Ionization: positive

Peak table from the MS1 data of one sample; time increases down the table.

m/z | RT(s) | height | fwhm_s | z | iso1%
638.202 | 245 | 3.1e3 | 1 | - | -
841.340 | 245 | 2.8e3 | 3 | - | -
647.999 | 245 | 2.7e3 | 1 | - | -
639.193 | 245 | 2.6e3 | 2 | - | -
781.564 | 245 | 6.2e3 | 2 | - | -
647.012 | 245 | 3.3e3 | 2 | - | -
759.559 | 245 | 2.9e3 | 2 | - | -
647.211 | 245 | 2.7e3 | 2 | - | -
656.015 | 246 | 2.7e3 | 2 | - | -
655.615 | 246 | 2.6e3 | 1 | - | -
656.806 | 246 | 2.6e3 | 2 | - | -
806.575 | 246 | 2.3e3 | 5 | - | -
664.620 | 246 | 3.7e3 | 2 | - | -
983.731 | 246 | 3.6e3 | 2 | - | -
664.819 | 246 | 3.2e3 | 2 | - | -
655.815 | 246 | 2.7e3 | 2 | - | -
657.004 | 246 | 2.4e3 | 2 | - | -
759.574 | 246 | 2.4e3 | 5 | - | -
673.630 | 246 | 2.7e3 | 2 | - | -
673.427 | 246 | 2.7e3 | 2 | - | -
682.229 | 247 | 2.9e3 | 2 | - | -
683.226 | 247 | 2.5e3 | 1 | - | -
579.862 | 247 | 2.4e3 | 2 | - | -
782.556 | 247 | 2.6e3 | 4 | - | -
296.116 | 248 | 4.2e3 | 2 | - | -
700.040 | 248 | 3.4e3 | 1 | - | -
760.581 | 248 | 2.9e3 | 7 | - | -
587.031 | 248 | 2.7e3 | 1 | - | -
586.206 | 248 | 2.6e3 | 1 | - | -
600.883 | 248 | 2.6e3 | 1 | - | -
776.092 | 248 | 1.1e4 | 3 | 3 | 129
299.108 | 248 | 7.2e3 | 3 | - | -
601.874 | 248 | 3.1e3 | 2 | - | -
594.535 | 248 | 2.4e3 | 1 | - | -
988.590 | 248 | 8.2e3 | 4 | - | -
608.223 | 248 | 2.6e3 | 1 | - | -
810.599 | 248 | 2.6e3 | 7 | - | -
987.591 | 249 | 3.0e3 | 3 | - | -
990.877 | 249 | 2.7e3 | 3 | - | -
615.558 | 249 | 2.4e3 | 1 | - | -
988.765 | 249 | 7.7e3 | 4 | - | -
988.647 | 249 | 8.4e3 | 5 | - | -
987.705 | 249 | 2.4e3 | 2 | - | -
991.064 | 250 | 2.9e3 | 3 | - | -
375.234 | 250 | 2.9e3 | 3 | - | -
784.594 | 250 | 2.3e3 | 2 | - | -
257.975 | 251 | 4.9e3 | 7 | - | -
137.987 | 251 | 2.4e3 | 220 | - | -
257.979 | 252 | 5.0e3 | 3 | - | -
213.146 | 252 | 3.8e3 | 2 | - | -
471.183 | 253 | 1.5e4 | 2 | 1 | 18
857.035 | 253 | 3.3e3 | 2 | - | -
487.150 | 253 | 2.3e3 | 2 | - | -
266.174 | 253 | 3.0e3 | 2 | - | -
226.178 | 254 | 3.1e3 | 2 | - | -
239.969 | 254 | 8.3e3 | 2 | - | -
357.137 | 254 | 4.3e3 | 4 | - | -
257.979 | 254 | 5.0e3 | 3 | - | -
829.968 | 254 | 2.4e3 | 3 | - | -
307.179 | 255 | 7.3e3 | 2 | 1 | 24
314.135 | 255 | 5.7e3 | 3 | 1 | 25
851.786 | 256 | 9.5e3 | 6 | - | -
851.953 | 256 | 6.1e3 | 6 | - | -
929.040 | 256 | 1.3e4 | 3 | - | -
929.223 | 256 | 1.2e4 | 3 | - | -
786.341 | 256 | 6.5e3 | 1 | - | -
852.038 | 256 | 5.4e3 | 4 | - | -
356.077 | 256 | 2.7e3 | 2 | - | -
247.244 | 256 | 1.9e4 | 2 | - | -
479.141 | 256 | 1.8e4 | 3 | 1 | 19
852.120 | 256 | 3.4e3 | 6 | - | -
189.120 | 256 | 3.0e3 | 3 | - | -
439.161 | 257 | 5.4e3 | 3 | - | -
470.136 | 257 | 3.5e3 | 2 | - | -
472.134 | 257 | 2.7e3 | 2 | - | -
290.073 | 257 | 9.3e3 | 4 | 1 | 13
292.076 | 257 | 3.9e3 | 4 | - | -
786.261 | 257 | 5.0e3 | 3 | - | -
202.215 | 258 | 7.3e3 | 3 | - | -
353.227 | 259 | 3.0e3 | 3 | - | -
932.479 | 259 | 2.5e3 | 2 | - | -
245.138 | 259 | 4.1e3 | 4 | - | -
918.309 | 260 | 4.9e3 | 4 | - | -
918.496 | 260 | 3.9e3 | 3 | - | -
841.790 | 260 | 3.3e3 | 5 | - | -
199.183 | 261 | 1.0e4 | 2 | - | -
262.236 | 261 | 6.1e3 | 2 | - | -
929.127 | 261 | 4.3e3 | 3 | - | -
282.907 | 261 | 3.5e3 | 4 | - | -
245.914 | 263 | 2.4e3 | 3 | - | -
245.138 | 264 | 8.5e3 | 3 | - | -
163.074 | 264 | 3.9e3 | 3 | - | -
918.316 | 264 | 3.6e3 | 2 | - | -
226.215 | 264 | 3.4e3 | 3 | - | -
323.080 | 264 | 3.2e3 | 3 | - | -
249.918 | 264 | 2.3e3 | 11 | - | -
246.151 | 264 | 1.6e4 | 4 | 1 | 12
274.965 | 264 | 2.5e3 | 17 | - | -
257.975 | 264 | 5.0e3 | 17 | - | -
784.580 | 265 | 2.5e3 | 17 | - | -
216.101 | 265 | 3.1e3 | 2 | - | -
210.185 | 265 | 3.5e3 | 3 | - | -
181.085 | 265 | 3.4e3 | 2 | - | -
177.952 | 265 | 2.4e3 | 20 | - | -
118.064 | 266 | 9.0e3 | 42 | - | -
257.979 | 266 | 5.1e3 | 3 | - | -
82.014 | 266 | 3.5e3 | 156 | - | -
330.199 | 267 | 2.6e3 | 2 | - | -
330.193 | 267 | 2.7e3 | 3 | - | -
118.064 | 270 | 8.4e3 | 3 | - | -
657.237 | 270 | 2.6e3 | 8 | - | -
257.979 | 270 | 5.0e3 | 6 | - | -
192.137 | 270 | 2.9e3 | 4 | - | -
318.879 | 271 | 1.1e4 | 1 | - | -
280.099 | 271 | 7.3e3 | 2 | - | -
272.933 | 271 | 9.4e3 | 55 | - | -
239.969 | 271 | 9.3e3 | 2 | - | -
245.917 | 271 | 2.4e3 | 6 | - | -
181.122 | 272 | 3.2e3 | 3 | - | -
90.526 | 273 | 4.3e3 | 160 | - | -
557.224 | 273 | 3.9e3 | 3 | - | -
257.975 | 274 | 4.8e3 | 6 | - | -
274.965 | 274 | 2.3e3 | 5 | - | -
219.899 | 274 | 3.8e3 | 2 | - | -
784.584 | 275 | 2.3e3 | 8 | - | -
236.999 | 275 | 2.7e3 | 10 | - | -
282.907 | 276 | 3.9e3 | 9 | - | -
287.173 | 276 | 1.2e4 | 3 | - | -
265.193 | 276 | 4.0e3 | 2 | - | -
247.894 | 277 | 2.4e3 | 1 | - | -
249.918 | 277 | 2.4e3 | 14 | - | -
367.136 | 277 | 9.7e3 | 3 | 1 | 15
250.177 | 278 | 8.4e3 | 7 | - | -
245.917 | 278 | 2.3e3 | 3 | - | -
282.903 | 279 | 4.0e3 | 7 | - | -
279.092 | 280 | 9.8e3 | 127 | 1 | 18
301.076 | 280 | 4.0e3 | 64 | - | -
177.953 | 280 | 2.5e3 | 81 | - | -
297.875 | 280 | 2.3e3 | 69 | - | -
362.195 | 280 | 5.4e3 | 3 | 1 | 18
219.896 | 281 | 4.4e3 | 48 | - | -
237.002 | 281 | 2.7e3 | 4 | - | -
274.965 | 281 | 2.5e3 | 11 | - | -
271.188 | 282 | 9.5e3 | 3 | - | -
236.999 | 282 | 2.8e3 | 46 | - | -
257.979 | 282 | 4.8e3 | 3 | - | -
223.063 | 283 | 2.3e3 | 3 | - | -
344.212 | 283 | 4.6e3 | 3 | 1 | 33
260.169 | 284 | 3.5e3 | 2 | - | -
219.899 | 284 | 4.1e3 | 1 | - | -
270.168 | 284 | 2.7e3 | 2 | - | -
308.125 | 284 | 5.1e3 | 3 | - | -
118.065 | 285 | 8.8e3 | 3 | - | -
90.507 | 285 | 4.3e3 | 8 | - | -
165.046 | 285 | 4.0e3 | 179 | - | -
237.002 | 285 | 2.9e3 | 3 | - | -
359.289 | 287 | 7.7e3 | 3 | 1 | 24
257.979 | 287 | 4.8e3 | 5 | - | -
260.166 | 287 | 4.8e3 | 2 | - | -
90.526 | 288 | 4.4e3 | 3 | - | -
219.899 | 289 | 4.0e3 | 3 | - | -
353.157 | 290 | 8.6e3 | 3 | 1 | 15
128.951 | 290 | 1.5e4 | 247 | - | -
475.242 | 291 | 8.7e3 | 3 | 1 | 24
256.954 | 291 | 3.5e3 | 97 | - | -
232.927 | 292 | 9.3e3 | 245 | - | -
365.274 | 292 | 2.6e3 | 3 | - | -
245.914 | 292 | 2.3e3 | 4 | - | -
272.933 | 292 | 9.2e3 | 48 | - | -
255.157 | 292 | 4.3e3 | 3 | - | -
112.978 | 292 | 1.2e4 | 112 | - | -
257.975 | 293 | 4.4e3 | 3 | - | -
208.943 | 293 | 4.8e3 | 172 | - | -
790.556 | 293 | 3.1e3 | 9 | - | -
603.530 | 293 | 2.3e3 | 3 | - | -
350.140 | 294 | 3.0e3 | 3 | - | -
90.526 | 294 | 4.2e3 | 4 | - | -
171.137 | 294 | 4.0e3 | 2 | - | -
216.950 | 294 | 3.0e3 | 92 | - | -
256.263 | 294 | 3.3e3 | 3 | - | -
260.925 | 295 | 3.6e3 | 115 | - | -
154.004 | 295 | 2.9e3 | 110 | - | -
239.969 | 296 | 1.0e4 | 2 | - | -
272.936 | 296 | 9.0e3 | 3 | - | -
318.299 | 297 | 4.0e3 | 3 | - | -
282.903 | 297 | 4.5e3 | 16 | - | -
344.219 | 298 | 3.0e3 | 3 | - | -
257.979 | 298 | 4.7e3 | 24 | - | -
247.891 | 298 | 2.5e3 | 4 | - | -
245.077 | 299 | 5.0e3 | 3 | - | -
149.022 | 299 | 2.6e3 | 1 | - | -
385.306 | 299 | 8.7e3 | 3 | - | -
288.291 | 299 | 8.5e3 | 4 | 1 | 18
90.507 | 299 | 4.4e3 | 7 | - | -
358.228 | 299 | 3.8e3 | 3 | - | -
316.056 | 301 | 1.2e4 | 1 | - | -
318.878 | 301 | 9.1e3 | 1 | - | -
194.153 | 301 | 8.6e3 | 50 | - | -
101.950 | 301 | 8.4e3 | 1 | - | -
280.099 | 301 | 7.6e3 | 2 | - | -
231.907 | 301 | 7.2e3 | 49 | - | -
375.211 | 301 | 4.4e3 | 2 | - | -
100.112 | 301 | 3.7e3 | 1 | - | -
167.012 | 301 | 2.0e4 | 106 | - | -
184.002 | 301 | 1.1e4 | 250 | - | -
169.976 | 301 | 3.2e3 | 84 | - | -
240.965 | 301 | 2.4e3 | 7 | - | -
255.945 | 301 | 1.9e4 | 101 | - | -
168.023 | 302 | 3.0e3 | 171 | - | -
217.101 | 302 | 2.6e3 | 1 | - | -
254.246 | 302 | 4.5e3 | 3 | - | -
247.894 | 302 | 2.7e3 | 4 | - | -
257.975 | 303 | 4.4e3 | 4 | 1 | 24
272.257 | 303 | 7.1e3 | 3 | - | -
260.238 | 303 | 2.9e3 | 3 | - | -
158.960 | 303 | 9.6e3 | 166 | - | -
245.914 | 305 | 2.3e3 | 8 | - | -
282.903 | 305 | 4.5e3 | 29 | - | -
239.966 | 306 | 1.1e4 | 37 | - | -
169.046 | 306 | 5.0e3 | 80 | - | -
790.564 | 306 | 2.3e3 | 5 | - | -
90.507 | 306 | 4.9e3 | 6 | - | -
443.232 | 306 | 8.5e3 | 3 | 1 | 28
318.106 | 307 | 9.2e3 | 3 | 1 | 16
535.205 | 307 | 9.1e3 | 3 | 1 | 22
176.971 | 307 | 3.2e3 | 132 | - | -
171.992 | 307 | 4.3e3 | 228 | - | -
603.539 | 307 | 2.3e3 | 5 | - | -
329.231 | 307 | 2.3e3 | 2 | - | -
247.891 | 308 | 2.4e3 | 3 | - | -
348.990 | 310 | 4.4e3 | 4 | - | -
254.246 | 310 | 3.7e3 | 3 | - | -
217.104 | 310 | 2.7e3 | 3 | - | -
350.986 | 310 | 4.6e3 | 4 | - | -
257.975 | 310 | 4.1e3 | 3 | 1 | 23
329.002 | 310 | 3.0e3 | 4 | - | -
251.000 | 310 | 2.4e3 | 3 | - | -
348.213 | 310 | 4.0e3 | 3 | - | -
327.008 | 310 | 3.1e3 | 4 | - | -
214.252 | 311 | 1.1e4 | 3 | - | -
327.178 | 311 | 3.8e3 | 3 | - | -
419.239 | 311 | 3.0e3 | 3 | - | -
356.279 | 313 | 1.0e4 | 3 | 1 | 18
256.299 | 313 | 5.7e3 | 3 | 1 | 18
73.532 | 313 | 3.2e3 | 128 | - | -
288.291 | 313 | 3.8e3 | 3 | - | -
272.936 | 314 | 8.6e3 | 3 | - | -
288.287 | 314 | 3.1e3 | 3 | - | -
247.891 | 314 | 2.6e3 | 14 | - | -
228.267 | 314 | 4.3e3 | 3 | - | -
82.015 | 314 | 3.7e3 | 96 | - | -
344.279 | 315 | 5.4e3 | 3 | 1 | 19
382.296 | 315 | 3.2e3 | 2 | - | -
147.034 | 316 | 2.6e3 | 64 | - | -
129.979 | 316 | 3.3e3 | 212 | - | -
238.216 | 317 | 5.6e3 | 3 | - | -
229.139 | 317 | 2.6e3 | 27 | - | -
274.965 | 317 | 2.3e3 | 11 | - | -
256.954 | 318 | 3.5e3 | 60 | - | -
81.521 | 318 | 1.8e4 | 128 | - | -
839.462 | 318 | 3.4e3 | 3 | - | -
839.664 | 318 | 3.3e3 | 3 | - | -
839.261 | 318 | 3.1e3 | 3 | - | -
257.975 | 319 | 3.9e3 | 9 | - | -
174.127 | 320 | 1.7e4 | 3 | 1 | 14
209.190 | 320 | 4.3e3 | 5 | 1 | 20
280.263 | 321 | 1.3e4 | 3 | 1 | 18
298.272 | 321 | 2.5e3 | 3 | - | -
247.894 | 321 | 2.3e3 | 3 | - | -
168.023 | 322 | 2.9e3 | 38 | - | -
324.236 | 322 | 6.7e3 | 3 | 1 | 23
229.142 | 322 | 2.7e3 | 13 | - | -
233.077 | 322 | 2.5e3 | 49 | - | -
217.101 | 323 | 2.7e3 | 4 | - | -
146.979 | 323 | 2.5e3 | 7 | - | -
242.282 | 323 | 2.7e3 | 15 | - | -
398.374 | 324 | 2.6e3 | 2 | 1 | 29
261.110 | 324 | 2.9e3 | 8 | - | -
453.170 | 325 | 5.9e3 | 6 | 1 | 22
282.907 | 325 | 4.2e3 | 4 | - | -
415.211 | 325 | 5.8e3 | 3 | 1 | 28
514.317 | 325 | 4.7e3 | 3 | 1 | 33
217.107 | 325 | 2.7e3 | 3 | - | -
229.139 | 326 | 2.7e3 | 4 | - | -
603.532 | 326 | 2.6e3 | 25 | 1 | 52
362.172 | 327 | 5.0e3 | 3 | - | -
538.206 | 327 | 2.6e3 | 3 | - | -
325.138 | 327 | 1.2e4 | 3 | 1 | 18
307.127 | 327 | 1.1e4 | 3 | 1 | 16
159.076 | 327 | 1.0e4 | 3 | - | -
521.217 | 327 | 6.4e3 | 3 | 1 | 30
482.320 | 327 | 6.4e3 | 3 | - | -
230.122 | 327 | 4.2e3 | 3 | 2 | 40
236.999 | 327 | 2.5e3 | 6 | - | -
381.201 | 327 | 2.4e3 | 3 | - | -
230.119 | 328 | 4.0e3 | 3 | 2 | 41
790.562 | 328 | 2.5e3 | 3 | - | -
370.355 | 329 | 5.0e3 | 20 | - | -
337.233 | 329 | 4.0e3 | 5 | - | -
147.034 | 329 | 2.5e3 | 6 | - | -
293.210 | 330 | 9.7e3 | 4 | 1 | 14
468.309 | 330 | 1.0e4 | 3 | 1 | 24
395.326 | 330 | 5.4e3 | 3 | 1 | 29
435.317 | 330 | 2.8e3 | 2 | 1 | 28
457.231 | 330 | 5.5e3 | 3 | 1 | 28
311.147 | 330 | 2.5e3 | 3 | - | -
231.911 | 331 | 5.8e3 | 4 | - | -
273.955 | 331 | 5.6e3 | 45 | - | -
280.097 | 331 | 4.8e3 | 2 | - | -
126.989 | 331 | 4.2e3 | 250 | - | -
247.894 | 331 | 2.4e3 | 7 | - | -
539.209 | 331 | 1.4e4 | 3 | 1 | 22
257.979 | 332 | 3.7e3 | 6 | - | -
703.575 | 332 | 2.6e3 | 24 | - | -
531.266 | 332 | 3.5e3 | 3 | 1 | 30
272.200 | 333 | 1.1e4 | 3 | 1 | 15
256.171 | 333 | 4.1e3 | 2 | - | -
318.300 | 333 | 1.1e4 | 3 | 1 | 18
231.907 | 333 | 5.3e3 | 21 | - | -
256.168 | 333 | 3.8e3 | 3 | - | -
258.278 | 334 | 4.3e3 | 3 | 1 | 20
249.918 | 334 | 2.3e3 | 30 | - | -
272.933 | 335 | 8.1e3 | 3 | - | -
261.110 | 335 | 2.6e3 | 7 | - | -
167.548 | 335 | 3.1e3 | 115 | - | -
257.979 | 335 | 3.5e3 | 16 | - | -
217.107 | 336 | 2.8e3 | 5 | - | -
426.261 | 336 | 4.5e3 | 2 | 1 | 27
257.975 | 336 | 4.0e3 | 3 | - | -
455.384 | 337 | 1.4e4 | 3 | 1 | 31
382.316 | 337 | 8.9e3 | 3 | 1 | 20
175.133 | 337 | 6.0e3 | 3 | 1 | 11
375.214 | 337 | 3.0e3 | 3 | - | -
229.139 | 337 | 2.7e3 | 6 | - | -
569.250 | 337 | 3.3e3 | 3 | 1 | 29
490.289 | 338 | 1.6e4 | 3 | 1 | 19
552.260 | 338 | 1.0e4 | 3 | 1 | 26
262.637 | 338 | 4.9e3 | 3 | - | -
295.605 | 338 | 4.8e3 | 2 | 2 | 31
321.130 | 338 | 3.3e3 | 4 | 1 | 24
703.578 | 338 | 3.0e3 | 5 | - | -
468.531 | 338 | 3.0e3 | 2 | - | -
263.201 | 339 | 1.1e4 | 2 | - | -
282.277 | 339 | 3.1e3 | 4 | - | -
261.110 | 339 | 2.7e3 | 19 | - | -
236.999 | 340 | 2.9e3 | 6 | - | -
396.310 | 340 | 4.5e3 | 3 | 1 | 28
452.276 | 340 | 3.1e3 | 3 | - | -
603.533 | 340 | 2.7e3 | 21 | - | -
500.275 | 340 | 6.4e3 | 3 | - | -
278.638 | 340 | 4.2e3 | 2 | - | -
169.976 | 340 | 2.5e3 | 43 | - | -
518.321 | 341 | 1.7e4 | 3 | 1 | 27
149.081 | 341 | 2.6e3 | 4 | - | -
272.933 | 341 | 8.2e3 | 34 | - | -
384.295 | 341 | 3.2e3 | 3 | 1 | 23
389.254 | 341 | 3.0e3 | 3 | - | -
229.139 | 341 | 2.8e3 | 4 | - | -
266.641 | 341 | 5.0e3 | 3 | - | -
290.638 | 341 | 2.4e3 | 3 | 2 | 30
516.307 | 341 | 2.3e3 | 3 | - | -
542.324 | 341 | 8.4e3 | 3 | 1 | 28
350.255 | 341 | 6.0e3 | 5 | 1 | 27
282.903 | 342 | 4.3e3 | 22 | - | -
446.312 | 342 | 2.6e3 | 3 | - | -
257.975 | 342 | 3.6e3 | 4 | - | -
241.175 | 343 | 2.6e3 | 3 | - | -
167.549 | 343 | 2.9e3 | 70 | - | -
239.966 | 344 | 9.9e3 | 11 | - | -
273.169 | 344 | 2.5e3 | 3 | - | -
149.060 | 345 | 6.9e3 | 3 | - | -
518.327 | 345 | 5.5e3 | 2 | - | -
441.209 | 345 | 2.4e3 | 3 | - | -
300.289 | 345 | 1.6e4 | 3 | 1 | 17
284.292 | 345 | 9.2e3 | 3 | 1 | 17
215.092 | 345 | 4.6e3 | 198 | - | -
252.269 | 345 | 3.4e3 | 3 | 1 | 21
264.268 | 345 | 2.6e3 | 3 | - | -
478.291 | 345 | 1.1e4 | 6 | 1 | 23
358.168 | 346 | 3.4e3 | 3 | - | -
445.339 | 346 | 3.3e3 | 3 | 1 | 26
229.139 | 346 | 3.0e3 | 2 | - | -
363.149 | 346 | 2.6e3 | 3 | - | -
434.266 | 346 | 3.3e3 | 3 | - | -
474.253 | 347 | 5.4e3 | 2 | - | -
245.615 | 347 | 5.2e3 | 3 | - | -
490.223 | 347 | 4.6e3 | 3 | - | -
447.180 | 347 | 4.6e3 | 3 | 1 | 18
311.257 | 347 | 3.1e3 | 3 | - | -
435.283 | 347 | 2.6e3 | 21 | - | -
437.195 | 347 | 2.5e3 | 2 | - | -
416.337 | 347 | 7.4e3 | 3 | 1 | 22
494.550 | 348 | 1.2e4 | 2 | - | -
308.614 | 348 | 7.8e3 | 2 | 2 | 32
595.265 | 348 | 4.8e3 | 3 | 1 | 23
275.644 | 348 | 4.1e3 | 4 | - | -
562.299 | 348 | 2.4e3 | 4 | 1 | 41
578.275 | 348 | 1.6e4 | 3 | 1 | 27
258.650 | 348 | 4.5e3 | 4 | 2 | 43
476.313 | 348 | 3.2e3 | 4 | 1 | 24
